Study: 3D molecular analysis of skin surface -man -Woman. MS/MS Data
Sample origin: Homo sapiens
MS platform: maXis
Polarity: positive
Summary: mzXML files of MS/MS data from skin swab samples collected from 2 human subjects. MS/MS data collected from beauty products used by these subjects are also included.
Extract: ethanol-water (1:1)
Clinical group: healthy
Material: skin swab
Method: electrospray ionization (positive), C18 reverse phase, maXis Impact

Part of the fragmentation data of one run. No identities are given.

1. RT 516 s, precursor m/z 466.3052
93.9406 / 16
221.9681 / 37
226.9590 / 44
248.1511 / 50
315.0025 / 60
330.2501 / 55
332.9462 / 66
373.7211 / 97
403.2314 / 100
433.2698 / 42
436.3783 / 61
440.2070 / 34
461.3610 / 63
463.3018 / 68
463.4278 / 15
463.8864 / 32
464.0406 / 34
464.0792 / 65
464.2979 / 66

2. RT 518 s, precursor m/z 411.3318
112.0469 / 15
119.0996 / 88
257.0511 / 92
295.8798 / 69
302.9699 / 100
396.4233 / 46
409.2481 / 52
409.3447 / 71

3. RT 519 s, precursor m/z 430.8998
120.9833 / 24
206.7671 / 19
225.1131 / 23
226.9514 / 100
282.1452 / 23
294.9400 / 28
295.9756 / 10
312.2994 / 22
325.3214 / 23
362.9249 / 12
363.9340 / 17
364.9261 / 25
366.6954 / 13
385.9146 / 19
389.3036 / 20
393.3150 / 14
415.3495 / 24
417.1441 / 8
428.3385 / 15
429.1833 / 29
429.2397 / 38
429.3213 / 88

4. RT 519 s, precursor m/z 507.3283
135.0043 / 41
164.9145 / 38
232.7942 / 27
304.9762 / 39
310.8382 / 28
319.1521 / 30
321.8883 / 26
346.7839 / 39
371.2213 / 35
395.1286 / 32
408.0251 / 30
411.8488 / 27
437.2269 / 26
442.8750 / 25
447.7758 / 31
459.2605 / 29
463.2267 / 30
497.4856 / 44
499.3427 / 34
504.3580 / 27
505.2030 / 28
507.3284 / 100

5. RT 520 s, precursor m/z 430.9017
184.8869 / 12
197.9661 / 17
226.9511 / 100
228.9514 / 13
243.0364 / 18
294.9427 / 23
296.8422 / 6
300.2221 / 24
362.9284 / 12
373.2751 / 10
428.2476 / 17
428.4453 / 11
429.1541 / 15
429.2434 / 20
429.2819 / 29
429.3164 / 28

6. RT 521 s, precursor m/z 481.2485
153.1022 / 71
213.0811 / 100
240.1567 / 60
247.2614 / 92
256.3047 / 48
303.6835 / 81
309.9901 / 48
381.8671 / 100
392.0134 / 86
410.1781 / 54
411.8847 / 44
413.2685 / 75
432.8724 / 63
460.3269 / 100
466.0488 / 81
471.5641 / 37
479.0437 / 90

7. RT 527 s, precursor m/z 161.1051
98.9610 / 27
107.0874 / 14
120.0788 / 25
132.9680 / 17
146.0838 / 88
146.1009 / 32
147.0870 / 28
147.1086 / 46
161.1064 / 100

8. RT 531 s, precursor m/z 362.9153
158.9649 / 15
204.8057 / 12
226.9551 / 100
233.0765 / 12
261.7141 / 13
273.1131 / 15
275.1262 / 18
297.2401 / 16
360.3551 / 19
361.0467 / 15
361.0807 / 17
361.1294 / 11
361.1753 / 14
361.2547 / 8

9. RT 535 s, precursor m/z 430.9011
100.0348 / 13
158.9622 / 22
159.9863 / 9
204.9937 / 9
226.9505 / 100
226.9859 / 11
227.9493 / 10
294.9398 / 10
295.9377 / 9
296.9417 / 8
297.1371 / 11
327.7089 / 8
362.9288 / 33
364.8873 / 11
386.8571 / 11
389.2641 / 9
428.2312 / 10
428.2806 / 11
428.4495 / 10
429.1706 / 10
429.2407 / 8
429.3123 / 28

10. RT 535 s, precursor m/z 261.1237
89.8677 / 98
93.0784 / 67
221.1060 / 58
259.0872 / 100
259.1161 / 35

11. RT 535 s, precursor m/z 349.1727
95.1189 / 46
129.0571 / 75
136.1117 / 100
160.1374 / 65
208.0710 / 49
218.1774 / 91
307.3009 / 92
309.1107 / 84
347.1322 / 73
347.1729 / 54
347.2624 / 59

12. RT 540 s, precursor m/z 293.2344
102.0894 / 16
110.0107 / 15
125.0821 / 17
140.1096 / 16
142.1173 / 19
158.0890 / 6
158.9619 / 55
160.1344 / 100
161.1362 / 33
195.0621 / 14
224.2210 / 28
252.8186 / 6
273.2294 / 19
275.2219 / 14
287.9305 / 12
290.0822 / 21
290.1398 / 6
291.1372 / 14
291.1712 / 32

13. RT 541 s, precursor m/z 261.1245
94.8609 / 77
106.1278 / 54
135.0019 / 77
149.0906 / 51
149.9447 / 61
153.1712 / 57
238.8202 / 61
245.0759 / 84
259.0744 / 93
259.1149 / 100

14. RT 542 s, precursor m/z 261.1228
77.0686 / 97
136.0096 / 46
146.0663 / 37
245.1101 / 100
259.1129 / 81

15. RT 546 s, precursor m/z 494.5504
104.0064 / 60
139.0480 / 74
177.0542 / 51
199.1017 / 61
202.9899 / 66
208.9301 / 54
242.2780 / 57
256.3047 / 53
270.3113 / 100
270.9696 / 54
271.3366 / 70
275.1525 / 57
280.3328 / 44
288.9342 / 50
298.3504 / 53
362.9252 / 61
371.1672 / 70
428.2845 / 54
452.3814 / 51
475.0491 / 50
480.8441 / 54
492.3098 / 74

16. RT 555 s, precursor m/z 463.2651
158.9696 / 35
218.9926 / 34
226.9529 / 100
243.9466 / 91
246.1053 / 32
256.9649 / 30
259.0747 / 28
264.9210 / 34
267.7562 / 32
270.9800 / 45
309.9981 / 39
328.6935 / 33
328.9317 / 30
381.3272 / 31
389.7044 / 39
394.2116 / 34
416.8679 / 39
426.2654 / 28
431.3010 / 35
460.3318 / 39
460.7802 / 33
461.1780 / 31

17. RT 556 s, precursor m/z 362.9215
89.0622 / 10
90.9748 / 8
158.9645 / 20
216.8862 / 10
226.9524 / 100
229.7678 / 4
271.9930 / 5
282.3258 / 10
302.1322 / 9
305.2360 / 3
317.2033 / 7
322.7243 / 10
340.9424 / 7
361.0885 / 10
361.1479 / 20
361.2247 / 5

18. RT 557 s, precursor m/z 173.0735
106.0398 / 55
114.9556 / 80
130.0424 / 69
133.0713 / 73
158.9787 / 100
160.9696 / 82

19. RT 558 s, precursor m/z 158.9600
78.9369 / 21
90.9766 / 49
126.0388 / 59
133.0758 / 64
145.0747 / 42
145.1011 / 25
146.0864 / 100
147.0806 / 58
157.1447 / 50

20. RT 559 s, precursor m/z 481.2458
159.0789 / 58
184.8951 / 75
205.0508 / 78
270.3150 / 51
297.9129 / 38
373.2521 / 45
391.1865 / 56
441.8033 / 64
446.3114 / 22
451.2100 / 42
478.1122 / 29
478.3376 / 100
478.8565 / 62
479.1571 / 71
479.2094 / 75
479.3444 / 65
479.4141 / 60

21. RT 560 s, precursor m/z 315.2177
119.1147 / 75
134.8725 / 54
135.0042 / 100
209.0424 / 52
211.1451 / 49
223.2655 / 48
226.8810 / 32
229.1859 / 29
246.0613 / 43
270.0010 / 54
295.9001 / 71
313.2002 / 58
313.2236 / 70
313.2777 / 42

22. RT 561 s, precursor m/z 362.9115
90.9771 / 9
101.8965 / 15
102.9781 / 18
127.8865 / 8
158.9663 / 28
170.8447 / 8
181.7910 / 9
195.1178 / 10
213.0726 / 7
226.9521 / 100
270.9764 / 10
294.9459 / 12
294.9733 / 9
303.1257 / 8
305.1494 / 10
323.2536 / 13
325.2316 / 8
360.1097 / 10
360.1384 / 11
360.3099 / 7
361.0468 / 11
361.1317 / 11

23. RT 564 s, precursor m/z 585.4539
135.0052 / 44
202.9843 / 32
226.9497 / 100
227.2348 / 41
270.9763 / 77
272.9840 / 32
280.2997 / 34
296.0131 / 40
309.9926 / 32
311.9266 / 35
314.9968 / 75
316.0276 / 42
377.9806 / 33
430.9081 / 47
517.2342 / 32
520.8204 / 40
531.2908 / 43
582.4218 / 51
582.6956 / 35
583.3271 / 59
583.3692 / 44
583.5165 / 38

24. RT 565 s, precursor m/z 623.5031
111.0422 / 51
129.9857 / 52
135.0053 / 66
209.0425 / 62
270.9755 / 64
287.1479 / 57
294.9597 / 58
307.0326 / 49
404.1232 / 51
405.4845 / 51
444.9254 / 52
492.9906 / 55
512.8807 / 65
523.8816 / 57
537.2939 / 62
551.8290 / 58
583.3109 / 57
600.5955 / 100
601.2297 / 78
609.6321 / 84
621.4244 / 64
621.9183 / 51

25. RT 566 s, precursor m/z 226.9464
90.9747 / 18
124.1136 / 17
126.9699 / 17
128.0643 / 15
143.0754 / 22
145.9509 / 24
156.0821 / 24
158.9649 / 100
166.9215 / 3
169.0712 / 22
170.0807 / 20
171.0762 / 16
182.1023 / 7
185.1077 / 22

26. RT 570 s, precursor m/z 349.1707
118.1047 / 55
184.1219 / 14
185.1792 / 36
191.8761 / 17
213.0085 / 45
218.1764 / 49
297.1680 / 38
347.1209 / 51
347.1571 / 100
347.2007 / 86

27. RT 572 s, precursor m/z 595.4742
128.9599 / 61
134.9997 / 51
186.8839 / 64
200.1028 / 56
215.0992 / 67
226.9486 / 71
271.9765 / 60
321.0712 / 49
343.2133 / 50
392.2029 / 53
392.9560 / 69
421.1082 / 47
430.9083 / 64
489.8980 / 62
495.1801 / 75
502.9422 / 56
509.2636 / 100
525.2836 / 71
570.7388 / 71
592.3817 / 46
593.5079 / 50
593.6852 / 49

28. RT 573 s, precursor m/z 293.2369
90.9775 / 12
112.1101 / 18
140.1108 / 14
142.1215 / 13
158.9663 / 28
160.1344 / 100
161.1404 / 31
162.1331 / 14
226.9485 / 23
227.9585 / 9
272.9817 / 8
273.2190 / 11
274.2194 / 14
274.8260 / 5
276.2382 / 14
277.2198 / 13
291.1442 / 12
291.1849 / 13
291.2630 / 10

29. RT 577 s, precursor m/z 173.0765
105.0705 / 8
106.9556 / 7
107.9664 / 6
131.9281 / 9
135.9770 / 4
158.9835 / 7
161.1184 / 6
171.0657 / 13
173.0796 / 100

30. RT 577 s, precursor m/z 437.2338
135.0018 / 13
300.8947 / 5
300.9845 / 20
371.1825 / 14
373.2442 / 12
402.2646 / 15
435.1358 / 15
435.2064 / 12
435.2521 / 15
437.2347 / 100

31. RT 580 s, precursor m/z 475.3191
107.1017 / 31
109.1482 / 28
134.0186 / 25
135.0023 / 30
158.9709 / 32
188.0444 / 29
200.9470 / 30
270.9738 / 100
293.2495 / 23
304.9783 / 29
327.1685 / 23
336.9375 / 25
359.9243 / 42
406.9470 / 54
407.1366 / 29
409.3401 / 31
412.1835 / 43
421.1240 / 30
472.3335 / 31
473.1838 / 39
473.2790 / 23
473.3396 / 81

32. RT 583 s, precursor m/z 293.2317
85.9516 / 6
112.0721 / 8
120.0701 / 7
140.0919 / 7
156.9526 / 9
158.9597 / 24
158.9861 / 9
159.1417 / 5
160.1328 / 100
161.1371 / 23
161.2120 / 5
201.0130 / 5
207.9246 / 10
248.8474 / 8
273.1723 / 11
273.2118 / 7
273.2361 / 7
274.2225 / 6
289.1915 / 10
291.0829 / 10
291.1353 / 6
291.1950 / 5

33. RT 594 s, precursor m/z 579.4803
196.9342 / 37
226.9499 / 53
255.9640 / 34
270.9818 / 100
271.1565 / 30
288.1568 / 42
309.9879 / 68
315.0130 / 28
332.2964 / 37
333.2911 / 26
378.8991 / 36
430.9204 / 30
451.7638 / 42
510.9352 / 39
514.9781 / 28
531.7494 / 32
557.6358 / 39
576.3716 / 33
576.5867 / 31
576.8925 / 31
577.3754 / 29
577.4089 / 33

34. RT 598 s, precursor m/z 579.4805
85.0572 / 59
221.9708 / 59
226.9617 / 87
242.8471 / 57
262.9452 / 66
270.9806 / 77
273.1852 / 69
309.9930 / 60
310.9220 / 67
317.9441 / 64
326.3843 / 63
359.0263 / 63
378.8978 / 100
425.2915 / 66
447.9093 / 63
474.9536 / 73
480.9313 / 60
511.7404 / 57
572.3794 / 63
576.7058 / 91
576.8831 / 63
577.3730 / 67

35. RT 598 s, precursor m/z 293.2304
77.0511 / 12
97.1323 / 19
102.0914 / 24
115.1006 / 13
140.1107 / 10
142.1238 / 13
143.8906 / 16
158.8706 / 11
158.9667 / 19
159.9711 / 12
160.1347 / 64
161.1346 / 21
169.1450 / 10
175.0948 / 12
209.1775 / 10
226.9500 / 100
237.1438 / 10
241.1135 / 16
273.2140 / 16
291.1334 / 9
291.1542 / 9
291.2304 / 10

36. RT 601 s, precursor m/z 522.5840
184.2001 / 24
184.8786 / 22
210.0735 / 15
218.9216 / 18
268.3013 / 38
270.3141 / 100
272.3241 / 21
281.3231 / 16
296.3279 / 18
298.3489 / 96
299.3433 / 18
316.2431 / 23
340.8132 / 15
360.9581 / 20
363.7171 / 16
391.1901 / 27
403.1430 / 18
436.3819 / 15
489.6903 / 21
517.4690 / 23
520.4293 / 13
520.5812 / 25

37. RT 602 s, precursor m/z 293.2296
113.9102 / 41
140.1177 / 26
142.1295 / 33
158.9653 / 40
159.9710 / 10
160.1338 / 100
160.8254 / 12
160.9062 / 9
161.1346 / 28
179.0988 / 37
226.9707 / 26
273.2115 / 19
273.2378 / 33

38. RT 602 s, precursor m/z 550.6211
87.0472 / 20
104.0307 / 15
126.9182 / 10
135.0064 / 25
172.0535 / 15
224.9604 / 25
226.9467 / 23
239.0814 / 17
294.9318 / 10
298.3490 / 13
299.3501 / 12
344.8701 / 18
386.9350 / 6
391.2766 / 14
395.3851 / 3
401.1556 / 6
422.4767 / 14
479.2611 / 9
481.2716 / 16
545.5165 / 6
548.6023 / 14
550.6262 / 100

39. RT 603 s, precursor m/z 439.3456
107.0873 / 41
119.0820 / 48
128.0507 / 37
147.1153 / 48
159.1240 / 46
170.0339 / 38
178.1627 / 42
191.1841 / 40
192.1877 / 37
201.1585 / 43
205.2007 / 46
231.2056 / 35
242.9247 / 43
247.1612 / 41
250.1832 / 37
257.2134 / 34
301.2262 / 43
371.1577 / 36
377.3036 / 34
437.2836 / 44
437.3186 / 41
439.3505 / 100

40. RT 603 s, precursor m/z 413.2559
101.0644 / 30
124.0338 / 30
171.0006 / 39
267.2578 / 31
270.2559 / 30
295.2670 / 35
298.7617 / 50
301.1426 / 45
312.2885 / 49
313.1401 / 44
339.9799 / 39
349.0217 / 30
367.3240 / 30
371.1622 / 100
372.1627 / 40
376.3147 / 35
387.3894 / 52
396.4163 / 31
397.4179 / 76
411.2936 / 47
411.3448 / 50
411.4728 / 44

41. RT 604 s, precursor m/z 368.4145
132.9793 / 61
135.0065 / 33
219.2162 / 51
224.1107 / 49
265.1085 / 47
267.7135 / 32
297.9952 / 48
298.8306 / 36
301.2111 / 100
304.6866 / 36
324.3255 / 48
328.6822 / 40
329.2409 / 88
330.2390 / 33
357.2112 / 41
365.1647 / 53
366.0475 / 25

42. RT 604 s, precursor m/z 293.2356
80.9743 / 12
120.9876 / 11
121.0445 / 3
156.9476 / 16
158.9662 / 19
159.0036 / 4
160.1332 / 100
161.1361 / 16
201.8743 / 9
225.1098 / 12
226.9681 / 16
229.9245 / 6
237.2236 / 12
254.1492 / 12
273.2232 / 11
274.2158 / 15

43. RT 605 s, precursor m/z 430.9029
156.9426 / 11
158.9644 / 14
217.1145 / 9
226.9506 / 100
227.0397 / 3
227.0637 / 4
228.9538 / 8
241.1476 / 12
265.9775 / 11
307.2240 / 17
343.1576 / 12
398.2276 / 13
429.1415 / 9
429.2652 / 7
429.3084 / 20

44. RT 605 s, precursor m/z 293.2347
88.9119 / 12
114.0887 / 15
140.1107 / 10
142.1177 / 10
158.9657 / 40
160.1322 / 100
161.1386 / 14
162.1025 / 7
193.1240 / 10
212.7907 / 8
226.9541 / 20
227.0697 / 13
227.1087 / 3
233.1189 / 10
273.2149 / 10
275.2184 / 11
275.2911 / 4

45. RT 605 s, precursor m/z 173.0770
142.1177 / 52
155.0709 / 100

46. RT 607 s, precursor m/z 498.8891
134.0255 / 19
155.0809 / 11
158.9609 / 11
164.7943 / 14
224.9158 / 13
226.9530 / 100
227.9462 / 16
242.2831 / 14
269.7067 / 11
292.9225 / 12
294.9405 / 13
298.3354 / 10
322.0023 / 15
334.8623 / 11
337.1970 / 10
362.9243 / 31
430.9112 / 18
455.2982 / 12
457.3174 / 10
495.5733 / 18
496.5738 / 9
497.3564 / 12

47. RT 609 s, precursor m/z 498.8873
159.8784 / 6
162.9477 / 6
184.8898 / 6
189.9900 / 7
226.9483 / 100
227.1628 / 6
227.9613 / 6
284.2578 / 6
294.9317 / 7
300.9046 / 7
359.8895 / 6
362.9173 / 11
363.9251 / 6
388.1917 / 7
429.1813 / 7
430.9072 / 6
450.0801 / 6
456.0908 / 6
461.3033 / 6
463.7685 / 6
495.5599 / 6
496.5711 / 11
